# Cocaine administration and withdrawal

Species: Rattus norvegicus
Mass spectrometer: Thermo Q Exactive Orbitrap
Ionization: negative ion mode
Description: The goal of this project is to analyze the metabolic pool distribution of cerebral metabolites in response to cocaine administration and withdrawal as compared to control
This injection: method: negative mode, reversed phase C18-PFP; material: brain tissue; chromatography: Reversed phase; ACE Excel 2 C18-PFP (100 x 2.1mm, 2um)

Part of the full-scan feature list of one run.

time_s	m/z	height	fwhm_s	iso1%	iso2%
295	951.3	7.1e3	2	-	-
295	379.4	6.4e3	3	-	-
295	307.1	5.6e3	3	-	-
295	956.0	5.5e3	3	-	-
295	311.2	2.4e4	3	33	-
295	433.3	9.2e3	3	-	-
295	390.2	7.3e3	4	-	-
296	183.1	1.2e4	3	-	-
296	965.0	9.7e3	3	-	-
296	964.1	6.7e3	4	-	-
296	263.1	6.7e3	4	-	-
296	565.4	6.2e3	3	-	-
296	536.5	5.9e3	3	-	-
296	848.2	1.2e4	3	-	-
296	483.3	7.9e3	4	-	-
296	391.1	6.4e3	3	-	-
296	442.3	5.5e3	3	-	-
297	250.2	1.7e4	3	-	-
297	487.3	1.3e4	3	-	-
297	431.3	9.1e3	2	-	-
297	315.2	7.1e3	3	-	-
297	559.5	6.0e3	2	-	-
297	847.7	5.8e3	2	-	-
297	253.3	1.3e4	2	28	-
297	488.1	7.2e3	3	-	-
297	611.4	5.4e3	3	-	-
298	339.3	2.6e4	2	-	-
298	319.3	1.9e4	2	-	-
298	207.1	1.2e4	2	-	-
298	449.2	2.9e4	2	33	-
298	399.2	1.7e4	2	-	-
298	726.8	9.5e3	2	-	-
298	344.2	8.0e3	6	-	-
298	389.2	7.1e3	3	-	-
298	416.4	5.4e3	6	-	-
298	869.5	5.4e3	1	-	-
299	990.7	1.6e4	2	-	-
299	400.3	1.3e4	3	-	-
299	369.1	9.1e3	3	-	-
299	382.1	8.2e3	2	-	-
299	371.2	7.9e3	8	-	-
299	350.3	7.2e3	2	-	-
299	583.3	6.6e3	3	-	-
299	476.3	6.2e3	8	-	-
299	248.3	2.3e4	3	-	-
299	536.3	2.1e4	2	46	27
299	277.2	9.2e3	3	-	-
299	603.0	8.0e3	3	-	-
299	708.3	6.5e3	4	-	-
299	880.5	6.4e3	5	-	-
299	625.2	6.4e3	4	56	-
299	374.3	6.2e3	3	-	-
300	464.3	3.7e4	2	37	15
300	195.1	3.2e4	2	12	-
300	519.3	2.2e4	3	39	-
300	325.3	1.8e4	3	29	-
300	486.3	9.3e3	3	-	-
300	928.0	9.3e3	3	63	-
300	432.4	8.4e3	3	-	-
300	521.3	7.0e3	3	-	-
300	343.3	2.2e4	3	-	-
300	309.3	8.2e3	8	-	-
300	894.5	7.5e3	3	60	-
300	979.4	7.3e3	6	-	-
300	827.3	6.9e3	5	-	-
300	733.1	6.4e3	3	-	-
300	703.9	6.3e3	2	-	-
301	903.4	2.1e4	1	54	-
301	490.5	2.0e4	3	-	-
301	921.3	1.7e4	4	-	-
301	618.9	1.1e4	3	-	-
301	355.3	9.9e3	3	-	-
301	885.8	8.4e3	3	-	-
301	557.2	7.7e3	5	-	-
301	920.3	7.6e3	2	-	-
301	219.2	7.2e3	5	-	-
301	504.4	6.8e3	7	-	-
301	257.2	3.6e4	2	25	9
301	292.1	3.0e4	2	-	-
301	429.3	2.9e4	2	29	-
301	539.0	2.6e4	3	38	20
301	859.4	2.5e4	4	53	-
301	235.2	2.4e4	3	20	-
301	239.1	2.3e4	2	-	-
301	922.2	1.8e4	3	-	-
301	923.2	1.8e4	1	-	-
301	944.4	1.8e4	2	-	-
301	596.7	1.5e4	2	-	-
301	505.2	1.4e4	2	-	-
301	217.2	1.3e4	2	-	-
301	383.3	1.1e4	3	39	-
301	453.0	1.0e4	4	-	-
301	473.2	9.7e3	3	-	-
301	926.7	9.3e3	3	-	-
301	760.4	8.6e3	3	59	-
301	919.1	7.2e3	2	-	-
301	781.1	7.1e3	4	-	-
301	610.8	7.0e3	3	56	-
301	467.4	6.4e3	6	-	-
301	575.0	6.4e3	4	57	-
